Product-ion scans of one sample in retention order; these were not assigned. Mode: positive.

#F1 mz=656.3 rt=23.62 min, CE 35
Mass,INTENSITY [%]
226.1,6
394.2,5
422.6,5
423.4,11
443.3,12
447.9,6
452.6,5
453.7,7
456.5,5
460.3,26
461.2,40
522.9,5
524.2,14
526.4,4
551.2,32
552.4,93
553.5,5
557.2,40
558.4,100
570.6,6
597.2,6
639.2,44

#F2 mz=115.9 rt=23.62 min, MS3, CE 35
Mass,INTENSITY [%]
69.9,100

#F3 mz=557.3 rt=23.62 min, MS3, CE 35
Mass,INTENSITY [%]
194.8,8
213.3,6
302.8,11
305.3,7
323.0,8
345.3,6
355.3,9
407.2,19
434.3,9
452.4,100
460.2,83
470.6,27
511.6,33
539.3,60

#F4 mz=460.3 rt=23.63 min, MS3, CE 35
Mass,INTENSITY [%]
197.9,8
226.0,100
328.1,10
345.2,9
355.1,92
355.8,7
373.2,21
442.3,24
443.3,58

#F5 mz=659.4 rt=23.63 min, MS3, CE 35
Mass,INTENSITY [%]
365.2,6
400.5,4
422.4,5
439.4,13
440.3,17
457.3,100
642.4,5

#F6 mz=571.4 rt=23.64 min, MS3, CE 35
Mass,INTENSITY [%]
195.3,40
232.1,17
286.0,9
420.9,41
428.9,50
439.2,6
453.3,30
457.4,43
478.4,40
520.5,17
534.0,100
555.6,29

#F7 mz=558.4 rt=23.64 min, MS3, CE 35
Mass,INTENSITY [%]
225.9,14
227.3,23
257.9,21
305.3,76
311.1,15
328.0,10
355.0,43
356.3,18
425.2,10
443.2,47
452.3,30
453.5,13
461.4,100
471.4,11
540.5,38

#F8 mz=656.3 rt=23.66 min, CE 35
Mass,INTENSITY [%]
226.1,8
323.3,3
355.4,9
422.2,8
460.3,59
523.4,3
551.4,67
557.5,100
638.4,28
639.4,3

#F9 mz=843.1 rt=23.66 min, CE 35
Mass,INTENSITY [%]
590.6,38
661.6,100
745.1,66
783.5,66
802.5,27
804.9,47

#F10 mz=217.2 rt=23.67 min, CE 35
Mass,INTENSITY [%]
71.9,100
116.0,8
117.1,7
118.0,50
155.1,10
169.1,5
171.1,91
173.0,4
188.9,11
199.1,99
208.0,7

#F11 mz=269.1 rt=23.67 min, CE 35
Mass,INTENSITY [%]
116.0,5
137.0,100
178.6,6
182.1,33
213.2,14
223.1,14
225.1,10
251.2,22
260.9,7
262.8,11

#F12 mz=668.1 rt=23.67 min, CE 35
Mass,INTENSITY [%]
213.2,6
284.4,40
311.9,24
331.3,19
385.6,16
410.5,26
414.5,27
424.3,6
435.2,100
437.3,52
464.1,14
483.3,17
489.9,19
515.3,13
533.3,26
547.7,12
561.8,23
570.1,68
570.8,6
630.4,27
632.6,28
650.2,37

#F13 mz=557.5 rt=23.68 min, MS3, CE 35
Mass,INTENSITY [%]
176.9,7
185.1,3
225.9,6
240.1,19
258.5,6
277.7,10
305.4,8
323.2,10
328.0,29
345.3,46
355.3,40
424.1,19
425.3,4
452.3,89
460.3,100
470.3,21
495.4,13
521.5,15
539.3,60
540.2,12

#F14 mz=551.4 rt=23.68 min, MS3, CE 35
Mass,INTENSITY [%]
323.3,79
336.3,5
389.3,12
452.2,100
516.3,9
523.4,52
534.4,7

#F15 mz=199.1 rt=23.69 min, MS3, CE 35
Mass,INTENSITY [%]
136.5,20
171.2,100

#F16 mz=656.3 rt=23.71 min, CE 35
Mass,INTENSITY [%]
226.2,4
323.1,3
325.1,4
337.5,5
338.2,5
373.2,5
386.0,5
422.3,22
442.5,16
452.8,3
460.3,71
551.5,74
557.4,100
558.5,5
569.2,3
638.3,19

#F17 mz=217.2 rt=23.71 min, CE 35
Mass,INTENSITY [%]
72.0,100
116.0,4
118.0,28
155.1,5
171.1,67
173.0,4
188.7,7
193.5,5
199.0,72

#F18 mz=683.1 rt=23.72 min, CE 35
Mass,INTENSITY [%]
306.0,15
359.7,4
370.2,3
394.2,3
397.3,3
434.3,25
451.9,3
472.6,9
514.1,14
527.6,7
532.0,71
571.8,13
585.1,100
600.0,4
665.1,50

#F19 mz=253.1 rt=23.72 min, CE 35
Mass,INTENSITY [%]
120.0,50
182.0,100
207.2,15
225.0,7
235.1,69

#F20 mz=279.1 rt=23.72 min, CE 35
Mass,INTENSITY [%]
116.0,35
136.0,16
147.1,4
149.0,5
166.1,7
204.8,25
223.2,4
233.0,3
237.7,4
256.3,14
257.3,5
261.1,12
262.1,100
270.2,24

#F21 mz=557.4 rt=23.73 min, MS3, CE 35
Mass,INTENSITY [%]
167.1,14
239.9,8
241.1,38
291.9,22
305.1,4
310.3,5
322.9,16
328.1,6
409.0,7
442.5,23
452.3,100
453.4,17
460.3,59
470.4,11
539.4,70

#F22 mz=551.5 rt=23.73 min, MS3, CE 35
Mass,INTENSITY [%]
339.4,71
367.1,32
389.4,9
422.5,17
452.4,100
523.4,91
533.3,36
534.0,14

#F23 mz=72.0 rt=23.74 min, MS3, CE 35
Mass,INTENSITY [%]
55.4,100

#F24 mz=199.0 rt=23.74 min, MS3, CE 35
Mass,INTENSITY [%]
171.1,100

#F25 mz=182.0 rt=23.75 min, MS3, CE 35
Mass,INTENSITY [%]
136.1,13
165.0,100

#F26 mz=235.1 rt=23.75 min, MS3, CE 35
Mass,INTENSITY [%]
120.0,100
179.1,13
187.0,8
207.2,75

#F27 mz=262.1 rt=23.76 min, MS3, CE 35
Mass,INTENSITY [%]
85.2,25
114.1,7
147.1,11
234.2,100

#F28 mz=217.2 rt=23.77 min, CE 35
Mass,INTENSITY [%]
72.0,98
115.9,4
118.0,31
171.0,84
188.7,10
199.1,100

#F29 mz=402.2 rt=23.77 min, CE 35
Mass,INTENSITY [%]
174.0,43
229.0,18
278.8,6
281.8,3
300.2,3
310.0,24
328.0,100
338.2,6
352.2,8
355.7,11
363.9,9
367.0,70
379.2,5
381.3,4
384.1,40
385.1,58
388.4,5
390.4,22
392.9,25
395.6,8
396.6,7
402.0,5

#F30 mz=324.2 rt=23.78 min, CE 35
Mass,INTENSITY [%]
212.0,3
268.2,100

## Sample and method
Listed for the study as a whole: food metagenome, blank sample
Instrument: LTQ-FT (Thermo Fisher Scientific)
Run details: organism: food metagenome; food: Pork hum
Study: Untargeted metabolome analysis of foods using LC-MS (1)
